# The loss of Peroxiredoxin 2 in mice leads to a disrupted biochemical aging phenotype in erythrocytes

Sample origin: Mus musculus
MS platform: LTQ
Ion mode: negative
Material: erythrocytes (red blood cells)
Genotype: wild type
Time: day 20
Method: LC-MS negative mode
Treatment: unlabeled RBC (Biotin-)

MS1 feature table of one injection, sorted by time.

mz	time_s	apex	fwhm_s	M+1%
327.2	301	8.2e3	2	-
397.5	301	1.8e3	2	-
795.1	301	1.4e3	6	-
492.8	301	1.3e3	4	-
122.4	301	1.0e4	2	-
266.4	301	8.9e3	2	-
268.5	301	4.0e3	3	-
358.6	301	1.6e3	3	-
336.6	301	1.4e3	4	-
459.5	301	1.4e3	4	-
352.3	301	1.0e3	4	-
842.3	301	9.7e2	6	-
325.2	302	7.0e3	2	-
326.3	302	3.3e3	3	-
504.1	302	3.2e3	2	-
497.1	302	1.4e3	5	-
790.8	302	1.0e3	3	-
370.3	302	1.3e3	5	-
439.2	302	1.2e3	4	-
543.0	302	1.1e3	2	-
393.4	302	1.0e3	4	-
242.4	303	4.0e3	3	-
555.8	303	1.3e3	5	-
481.0	303	1.1e3	2	-
527.3	303	1.0e3	7	-
521.2	303	9.2e2	4	-
257.3	303	1.2e4	3	28
181.1	303	4.1e3	30	-
286.4	303	2.3e3	4	-
469.8	303	1.1e3	4	-
649.0	303	9.4e2	6	47
261.1	304	6.3e3	2	20
344.6	304	4.9e3	4	-
503.0	304	1.6e3	3	-
456.8	304	1.6e3	3	-
492.1	304	1.5e3	2	-
303.0	304	1.4e3	3	-
632.7	304	9.4e2	3	-
447.1	304	1.2e4	2	26
212.2	304	5.3e3	13	-
221.2	304	5.1e3	2	-
428.2	304	2.3e3	3	-
372.5	304	2.0e3	12	-
379.8	304	2.0e3	4	-
807.9	304	1.9e3	4	-
374.4	304	1.9e3	3	-
497.5	304	1.5e3	4	-
574.5	304	1.4e3	2	-
468.8	304	1.3e3	3	-
385.9	304	1.3e3	5	-
420.4	304	1.3e3	4	-
431.3	304	1.2e3	5	-
427.1	304	1.1e3	7	-
267.3	305	9.7e3	3	-
330.3	305	9.2e3	1	-
449.3	305	3.8e3	2	36
268.3	305	3.3e3	10	-
395.4	305	2.3e3	6	-
406.6	305	2.1e3	3	-
453.3	305	2.0e3	4	-
489.4	305	1.9e3	3	-
544.3	305	1.9e3	2	57
809.0	305	1.7e3	5	-
451.5	305	1.4e3	3	-
684.2	305	1.3e3	5	-
424.7	305	1.1e3	4	-
224.1	305	1.1e3	7	-
633.9	305	1.0e3	4	59
857.4	305	9.7e2	5	-
454.0	305	8.1e3	2	26
377.2	305	4.0e3	3	-
648.1	305	2.9e3	2	-
464.4	305	1.6e3	4	-
510.6	305	1.5e3	3	-
600.2	305	1.2e3	2	-
612.7	305	1.1e3	4	-
463.3	305	9.2e2	4	-
294.1	305	1.9e3	3	-
385.2	305	1.5e3	7	-
462.3	305	1.3e3	1	-
806.0	305	1.0e3	4	-
266.4	306	1.2e4	2	-
273.9	306	1.1e4	1	-
358.2	306	2.0e3	4	-
368.8	306	1.8e3	2	-
479.6	306	1.3e3	4	-
715.4	306	1.1e3	5	-
630.2	306	1.1e3	5	-
500.5	306	9.6e2	4	-
206.3	306	9.6e3	3	-
327.3	306	7.6e3	4	-
348.6	306	6.2e3	2	28
204.2	306	2.0e3	3	-
337.2	306	1.7e3	4	-
677.5	306	1.4e3	3	-
695.9	306	1.2e3	3	-
366.3	306	1.1e3	6	-
877.7	306	9.5e2	5	-
335.3	307	8.7e3	3	-
344.1	307	4.5e3	2	-
377.0	307	3.6e3	5	-
728.2	307	3.3e3	2	-
424.3	307	2.7e3	3	-
394.3	307	2.0e3	5	-
534.2	307	1.4e3	2	-
475.5	307	1.4e3	3	-
512.4	307	1.4e3	2	-
698.2	307	1.1e3	4	-
818.1	307	6.8e3	9	-
336.3	307	3.6e3	3	-
834.2	307	2.4e3	3	73
462.9	307	2.1e3	3	-
734.1	307	1.2e3	5	-
553.4	307	1.0e3	6	-
111.3	308	7.2e3	4	-
524.8	308	2.9e3	2	52
361.1	308	2.8e3	4	-
363.3	308	2.3e3	4	-
554.7	308	1.3e3	4	-
569.5	308	1.1e3	2	-
858.2	308	1.0e3	3	-
699.3	308	1.0e3	6	-
567.0	308	1.0e3	4	-
357.0	308	7.0e3	3	-
196.1	308	2.1e3	6	-
434.5	308	1.6e3	3	-
598.3	308	1.6e3	2	-
461.9	308	1.5e3	4	-
483.0	308	1.4e3	3	-
273.2	308	6.9e3	2	-
712.3	308	3.7e3	2	51
326.5	308	2.7e3	2	-
361.9	308	2.4e3	3	-
540.5	308	1.9e3	2	-
372.1	308	1.7e3	7	-
517.3	308	1.6e3	3	-
414.3	308	1.5e3	4	-
495.2	308	1.4e3	4	-
523.8	308	1.4e3	3	-
931.0	308	1.1e3	6	-
869.2	308	1.1e3	9	-
370.8	309	1.1e4	2	-
263.2	309	8.4e3	2	-
390.1	309	7.8e3	2	-
389.2	309	7.0e3	3	-
848.2	309	2.8e3	3	-
501.1	309	2.8e3	2	-
394.7	309	2.2e3	3	-
526.1	309	1.4e3	6	-
449.9	309	1.1e3	2	-
587.5	309	9.4e2	4	-
578.4	309	9.2e2	4	-
375.9	309	1.2e4	2	-
292.2	309	4.8e3	5	-
375.0	309	3.7e3	6	-
429.3	309	2.5e3	2	-
459.9	309	1.7e3	3	-
234.2	309	1.6e3	6	-
585.8	309	1.5e3	4	-
582.1	309	1.3e3	2	-
468.3	309	1.1e3	8	-
660.1	309	9.1e2	6	-
432.3	310	4.0e3	3	-
193.2	310	3.2e3	6	-
847.4	310	3.1e3	6	-
427.3	310	2.4e3	3	-
491.7	310	2.0e3	5	-
350.1	310	1.4e3	4	-
580.4	310	1.3e3	6	-
258.1	310	1.2e3	3	-
248.2	310	2.1e3	4	-
276.1	310	2.0e3	5	-
656.4	310	2.0e3	3	-
658.4	310	1.7e3	4	-
750.6	310	1.4e3	2	-
824.5	310	1.2e3	7	82
531.2	310	9.9e2	3	-
860.3	310	9.2e2	3	-
845.2	310	9.2e2	6	-
265.3	311	8.1e3	2	-
291.2	311	7.6e3	4	-
264.3	311	4.0e3	7	-
352.6	311	3.1e3	3	-
493.2	311	2.5e3	3	-
748.3	311	2.1e3	7	-
791.3	311	2.1e3	4	55
344.6	311	2.1e3	3	-
525.0	311	1.9e3	3	-
260.3	311	1.6e3	6	-
555.8	311	1.4e3	5	-
542.5	311	9.4e2	4	-
756.3	311	5.7e3	2	39
488.4	311	3.4e3	3	48
174.2	311	3.2e3	8	-
324.4	311	2.3e3	5	-
504.5	311	1.7e3	4	-
479.7	311	1.4e3	3	-
561.4	311	9.8e2	5	-
822.2	311	9.1e2	4	-
355.3	311	6.4e3	3	-
